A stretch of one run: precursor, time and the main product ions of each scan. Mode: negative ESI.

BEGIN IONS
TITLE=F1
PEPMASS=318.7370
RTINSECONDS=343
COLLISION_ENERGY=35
101.0234 3
103.0389 2
126.9040 11
318.7375 100
END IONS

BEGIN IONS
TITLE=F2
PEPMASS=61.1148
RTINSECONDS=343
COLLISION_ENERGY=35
60.9919 100
END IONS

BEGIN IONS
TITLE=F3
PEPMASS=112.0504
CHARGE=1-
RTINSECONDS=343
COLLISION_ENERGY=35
69.0083 1
110.0349 1
112.0505 100
END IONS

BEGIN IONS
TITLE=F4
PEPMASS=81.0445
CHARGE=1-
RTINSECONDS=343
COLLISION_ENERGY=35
64.0181 5
65.0133 18
75.9355 1
81.0446 100
END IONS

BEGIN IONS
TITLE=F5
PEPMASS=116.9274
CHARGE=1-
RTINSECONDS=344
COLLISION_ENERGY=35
57.0334 1
71.0491 2
73.0282 2
90.0085 2
99.9246 19
116.9275 100
END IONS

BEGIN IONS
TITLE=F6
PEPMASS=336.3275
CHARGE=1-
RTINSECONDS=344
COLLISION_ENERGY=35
58.0285 5
61.9872 3
101.9934 2
154.9951 2
262.2573 2
274.8806 6
317.8914 2
318.8883 4
336.3274 100
END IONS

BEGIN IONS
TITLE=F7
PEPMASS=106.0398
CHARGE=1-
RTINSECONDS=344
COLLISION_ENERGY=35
59.9953 5
64.0181 11
65.0133 15
106.0399 100
END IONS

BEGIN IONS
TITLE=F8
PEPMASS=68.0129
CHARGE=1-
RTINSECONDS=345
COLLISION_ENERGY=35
50.0024 42
65.9973 2
68.0130 100
END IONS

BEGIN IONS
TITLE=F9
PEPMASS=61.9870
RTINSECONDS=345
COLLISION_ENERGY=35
61.9872 100
61.9951 19
END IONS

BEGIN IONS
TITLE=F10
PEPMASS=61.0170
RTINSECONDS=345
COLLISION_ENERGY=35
60.9919 100
END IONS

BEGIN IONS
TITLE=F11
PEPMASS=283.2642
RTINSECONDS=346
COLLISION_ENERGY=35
221.1764 1
283.2644 100
END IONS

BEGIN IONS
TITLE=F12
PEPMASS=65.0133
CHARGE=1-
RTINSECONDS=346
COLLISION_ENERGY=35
64.0054 2
64.9692 1
65.0133 100
END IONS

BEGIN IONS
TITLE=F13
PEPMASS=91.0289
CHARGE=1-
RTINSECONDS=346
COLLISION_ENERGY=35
50.0024 18
59.9661 2
64.0055 1
64.0181 6
65.0133 2
74.9895 15
75.9611 3
91.0290 100
END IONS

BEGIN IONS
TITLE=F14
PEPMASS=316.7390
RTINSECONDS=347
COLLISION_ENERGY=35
126.9039 11
221.1900 1
316.7390 100
END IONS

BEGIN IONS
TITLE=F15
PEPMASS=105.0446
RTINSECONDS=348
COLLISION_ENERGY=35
59.9953 6
64.0181 29
65.0133 10
71.9287 2
80.0213 2
81.9884 2
87.9240 4
96.0751 2
105.0447 100
END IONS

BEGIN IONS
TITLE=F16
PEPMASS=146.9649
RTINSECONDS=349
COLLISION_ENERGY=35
61.9872 100
105.0447 4
END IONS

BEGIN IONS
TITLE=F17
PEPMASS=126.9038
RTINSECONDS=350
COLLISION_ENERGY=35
126.9040 100
END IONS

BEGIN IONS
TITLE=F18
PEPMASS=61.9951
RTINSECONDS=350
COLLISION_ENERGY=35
61.9872 100
61.9952 20
END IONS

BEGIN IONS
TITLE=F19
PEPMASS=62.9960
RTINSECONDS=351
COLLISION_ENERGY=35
62.9962 100
END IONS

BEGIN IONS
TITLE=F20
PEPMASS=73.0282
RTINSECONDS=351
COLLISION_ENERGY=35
73.0283 100
END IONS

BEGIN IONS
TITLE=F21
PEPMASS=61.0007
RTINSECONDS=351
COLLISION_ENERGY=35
60.9919 100
END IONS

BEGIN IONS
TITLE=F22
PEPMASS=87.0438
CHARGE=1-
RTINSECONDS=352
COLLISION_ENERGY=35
56.7498 3
60.5722 3
61.7116 3
62.6496 3
66.8112 3
74.1354 3
79.3887 3
81.4992 3
82.2304 3
82.9417 4
83.5496 3
87.0439 100
END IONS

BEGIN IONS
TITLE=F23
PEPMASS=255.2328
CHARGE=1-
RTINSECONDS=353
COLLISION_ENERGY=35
255.2329 100
END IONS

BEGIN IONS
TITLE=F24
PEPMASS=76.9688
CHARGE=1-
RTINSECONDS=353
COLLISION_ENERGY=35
59.9661 3
59.9841 3
76.9688 100
END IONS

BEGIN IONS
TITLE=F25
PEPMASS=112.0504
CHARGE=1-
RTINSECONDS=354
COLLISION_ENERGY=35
58.0286 1
68.9946 1
69.0082 1
112.0505 100
END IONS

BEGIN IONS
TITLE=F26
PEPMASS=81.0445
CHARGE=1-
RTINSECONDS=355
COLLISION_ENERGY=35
64.0180 6
65.0133 21
81.0446 100
END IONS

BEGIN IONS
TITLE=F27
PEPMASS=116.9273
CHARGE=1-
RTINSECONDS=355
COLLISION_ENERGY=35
57.0335 1
71.0490 2
73.0283 3
90.0087 2
99.9247 20
116.9275 100
END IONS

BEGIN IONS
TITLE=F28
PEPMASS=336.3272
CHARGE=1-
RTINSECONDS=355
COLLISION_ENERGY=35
54.0184 2
58.0286 5
69.0068 2
156.9115 2
167.8701 2
254.9068 3
274.8817 4
280.3301 2
317.8903 2
318.8881 5
336.3277 100
END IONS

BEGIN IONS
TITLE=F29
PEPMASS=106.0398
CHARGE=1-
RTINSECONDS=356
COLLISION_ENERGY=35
55.0587 1
59.9953 4
64.0180 11
65.0133 15
79.0290 1
106.0399 100
END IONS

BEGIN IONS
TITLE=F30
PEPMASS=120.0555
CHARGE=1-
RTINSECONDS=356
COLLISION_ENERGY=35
61.9871 5
65.0133 3
65.9973 1
76.0181 1
79.0289 4
91.0941 1
103.9188 1
103.9907 1
105.0317 2
115.8681 1
117.1247 1
120.0556 100
END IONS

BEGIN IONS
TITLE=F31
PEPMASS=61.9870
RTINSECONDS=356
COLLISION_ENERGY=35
61.9872 100
61.9952 20
END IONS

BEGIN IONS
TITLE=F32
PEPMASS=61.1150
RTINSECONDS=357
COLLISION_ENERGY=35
60.9919 100
END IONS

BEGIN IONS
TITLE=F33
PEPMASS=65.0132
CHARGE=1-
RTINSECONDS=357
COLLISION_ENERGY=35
64.0054 2
64.9691 1
65.0133 100
END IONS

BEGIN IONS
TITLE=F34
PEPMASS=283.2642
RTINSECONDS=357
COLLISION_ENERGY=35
283.2643 100
END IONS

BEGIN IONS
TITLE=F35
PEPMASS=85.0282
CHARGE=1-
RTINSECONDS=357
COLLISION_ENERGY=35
55.8910 8
59.0560 7
75.9300 10
76.0038 7
85.0283 100
END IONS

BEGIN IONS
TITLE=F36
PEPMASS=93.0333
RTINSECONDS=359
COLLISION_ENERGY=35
65.0133 3
65.0384 2
65.9973 1
73.0103 4
74.9896 2
86.9507 1
93.0334 100
END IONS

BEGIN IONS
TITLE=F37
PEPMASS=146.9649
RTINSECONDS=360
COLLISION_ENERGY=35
61.9872 100
END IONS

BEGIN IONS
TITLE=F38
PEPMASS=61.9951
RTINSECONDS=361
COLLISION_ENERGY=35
61.9872 100
61.9952 20
END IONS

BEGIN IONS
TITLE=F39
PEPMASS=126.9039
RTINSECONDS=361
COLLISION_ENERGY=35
126.9040 100
END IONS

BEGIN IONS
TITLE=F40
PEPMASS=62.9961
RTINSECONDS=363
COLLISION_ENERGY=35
62.9962 100
END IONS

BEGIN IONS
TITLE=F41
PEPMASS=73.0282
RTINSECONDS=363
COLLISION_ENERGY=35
72.9920 1
73.0283 100
END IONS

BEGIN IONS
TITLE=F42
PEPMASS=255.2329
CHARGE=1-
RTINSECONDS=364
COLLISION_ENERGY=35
218.2193 1
255.2329 100
END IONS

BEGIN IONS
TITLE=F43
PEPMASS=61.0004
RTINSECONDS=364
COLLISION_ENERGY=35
60.9919 100
END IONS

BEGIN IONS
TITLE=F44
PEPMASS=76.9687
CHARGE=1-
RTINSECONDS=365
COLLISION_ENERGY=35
59.9661 3
59.9841 4
76.9688 100
END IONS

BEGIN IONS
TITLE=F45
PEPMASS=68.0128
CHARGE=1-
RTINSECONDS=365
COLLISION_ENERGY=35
50.0025 35
65.9974 3
68.0130 100
END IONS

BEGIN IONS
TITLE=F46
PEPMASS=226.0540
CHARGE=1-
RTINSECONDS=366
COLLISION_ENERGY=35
54.9065 5
57.0334 95
61.9871 61
64.9691 8
67.0283 7
67.0942 5
76.9103 6
92.0493 14
122.0375 6
141.0006 38
147.9255 5
156.0117 100
177.8508 5
212.2369 5
219.1041 9
219.1165 12
226.0542 75
END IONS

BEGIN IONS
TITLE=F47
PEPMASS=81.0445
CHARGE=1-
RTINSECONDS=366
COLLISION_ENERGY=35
64.0181 5
65.0134 19
81.0446 100
END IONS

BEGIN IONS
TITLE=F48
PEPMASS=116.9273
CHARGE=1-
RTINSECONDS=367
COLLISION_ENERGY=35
71.0490 3
73.0283 3
90.0087 2
99.0440 1
99.9246 19
116.9274 100
END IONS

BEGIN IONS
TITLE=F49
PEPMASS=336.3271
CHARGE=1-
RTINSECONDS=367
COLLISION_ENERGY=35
58.0286 4
67.0588 2
70.0554 2
72.8966 2
76.0895 2
122.9116 2
227.0078 3
254.9059 3
272.1001 2
274.8816 5
293.9246 2
317.8918 2
318.8883 7
336.3275 100
END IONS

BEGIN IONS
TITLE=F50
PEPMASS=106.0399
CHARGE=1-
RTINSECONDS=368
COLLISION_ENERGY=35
59.9953 4
64.0181 10
65.0133 15
79.0289 1
106.0399 100
END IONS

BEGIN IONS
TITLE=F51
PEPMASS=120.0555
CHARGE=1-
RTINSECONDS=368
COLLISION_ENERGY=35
61.9871 4
65.0133 3
65.9974 3
69.9972 1
72.9878 2
79.0289 5
120.0556 100
END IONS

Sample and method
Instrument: Q Exactive
Material: standard mix of compounds in water
Run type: standard
Method: HILIC negative mode DDA
This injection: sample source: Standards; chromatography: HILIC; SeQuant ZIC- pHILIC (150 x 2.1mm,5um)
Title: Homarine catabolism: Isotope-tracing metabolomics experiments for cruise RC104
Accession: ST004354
